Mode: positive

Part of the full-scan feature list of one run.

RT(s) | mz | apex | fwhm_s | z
207 | 113.964 | 6.6e1 | 10 | -
207 | 147.045 | 1.9e1 | 4 | -
208 | 130.967 | 6.5e1 | 56 | -
208 | 307.181 | 3.3e1 | 4 | -
208 | 787.236 | 2.9e1 | 3 | -
211 | 611.161 | 7.1e1 | 3 | -
211 | 111.019 | 3.4e1 | 22 | -
213 | 159.960 | 1.4e1 | 4 | -
214 | 127.075 | 1.9e1 | 3 | -
214 | 112.018 | 1.7e1 | 8 | -
216 | 603.131 | 6.3e1 | 4 | -
216 | 634.056 | 6.2e1 | 3 | -
216 | 680.072 | 3.9e1 | 3 | -
216 | 681.062 | 3.5e1 | 2 | -
216 | 597.146 | 2.4e1 | 4 | -
216 | 634.558 | 1.9e1 | 3 | -
217 | 579.137 | 5.6e1 | 5 | -
217 | 318.030 | 1.4e1 | 4 | -
218 | 436.169 | 1.9e1 | 4 | -
218 | 159.967 | 1.2e1 | 4 | -
219 | 112.014 | 1.4e1 | 8 | -
220 | 467.113 | 4.4e1 | 5 | -
221 | 111.982 | 1.4e1 | 4 | -
222 | 141.959 | 4.7e1 | 13 | -
222 | 773.216 | 3.0e1 | 3 | -
222 | 110.016 | 1.4e1 | 5 | -
222 | 114.967 | 1.3e1 | 4 | -
223 | 128.951 | 5.2e1 | 11 | -
223 | 743.200 | 4.3e1 | 4 | -
223 | 773.203 | 2.9e1 | 4 | -
223 | 100.508 | 1.5e1 | 3 | -
224 | 117.938 | 1.2e1 | 5 | -
225 | 112.958 | 1.2e1 | 5 | -
227 | 265.154 | 3.7e1 | 3 | -
227 | 681.067 | 5.6e1 | 6 | -
228 | 597.144 | 6.5e1 | 5 | -
228 | 675.085 | 3.6e1 | 3 | -
228 | 683.075 | 2.7e1 | 6 | -
228 | 635.068 | 6.4e1 | 7 | -
228 | 1183.274 | 5.0e1 | 3 | -
228 | 1216.204 | 4.4e1 | 3 | -
228 | 582.443 | 3.9e1 | 4 | -
228 | 1795.333 | 3.2e1 | 3 | -
228 | 1212.225 | 1.2e1 | 4 | -
229 | 339.052 | 1.9e1 | 2 | -
230 | 111.017 | 3.2e1 | 4 | -
231 | 597.137 | 2.6e1 | 4 | -
231 | 318.031 | 2.3e1 | 3 | -
231 | 145.931 | 1.8e1 | 8 | -
231 | 610.101 | 1.3e1 | 4 | -
232 | 440.114 | 3.0e1 | 2 | -
232 | 1199.234 | 2.1e1 | 3 | -
232 | 601.110 | 1.9e1 | 4 | -
232 | 225.151 | 1.8e1 | 3 | -
233 | 123.116 | 1.4e1 | 3 | -
233 | 111.986 | 1.3e1 | 5 | -
234 | 177.058 | 1.3e1 | 3 | -
235 | 333.044 | 3.0e1 | 3 | -
235 | 385.134 | 2.8e1 | 4 | -
235 | 111.019 | 2.6e1 | 5 | -
235 | 664.567 | 1.6e1 | 4 | -
235 | 663.078 | 1.6e1 | 5 | -
236 | 616.116 | 1.7e1 | 3 | -
236 | 969.623 | 1.7e1 | 3 | -
236 | 1885.381 | 1.6e1 | 3 | -
238 | 728.224 | 1.7e1 | 4 | -
238 | 115.963 | 1.4e1 | 5 | -
238 | 727.211 | 6.1e1 | 3 | -
239 | 422.163 | 6.6e1 | 5 | -
239 | 114.079 | 1.4e1 | 3 | -
239 | 582.158 | 4.3e1 | 5 | -
239 | 186.956 | 3.8e1 | 22 | -
240 | 128.954 | 5.5e1 | 12 | -
240 | 111.978 | 1.8e1 | 6 | -
240 | 112.958 | 1.6e1 | 8 | -
241 | 141.960 | 4.6e1 | 32 | -
241 | 110.018 | 1.3e1 | 7 | -
242 | 652.800 | 3.7e1 | 3 | -
243 | 114.968 | 1.7e1 | 10 | -
243 | 665.080 | 5.8e1 | 2 | -
244 | 1747.353 | 3.1e1 | 2 | -
244 | 159.959 | 1.2e1 | 3 | -
244 | 549.164 | 2.0e1 | 5 | -
244 | 158.006 | 1.2e1 | 7 | -
245 | 925.198 | 3.2e1 | 3 | -
245 | 1068.114 | 6.2e1 | 3 | -
245 | 787.219 | 4.6e1 | 4 | -
246 | 479.033 | 4.1e1 | 4 | -
246 | 111.986 | 1.5e1 | 12 | -
246 | 612.156 | 4.1e1 | 5 | -
247 | 151.037 | 4.6e1 | 3 | -
247 | 471.094 | 4.1e1 | 3 | -
248 | 431.095 | 5.2e1 | 3 | -
248 | 465.098 | 1.2e1 | 4 | -
249 | 169.975 | 1.7e1 | 3 | -
249 | 111.980 | 1.6e1 | 6 | -
249 | 773.186 | 7.0e1 | 3 | -
249 | 141.054 | 1.5e1 | 4 | -
250 | 618.062 | 7.2e1 | 4 | 1
250 | 1182.219 | 3.7e1 | 3 | 1
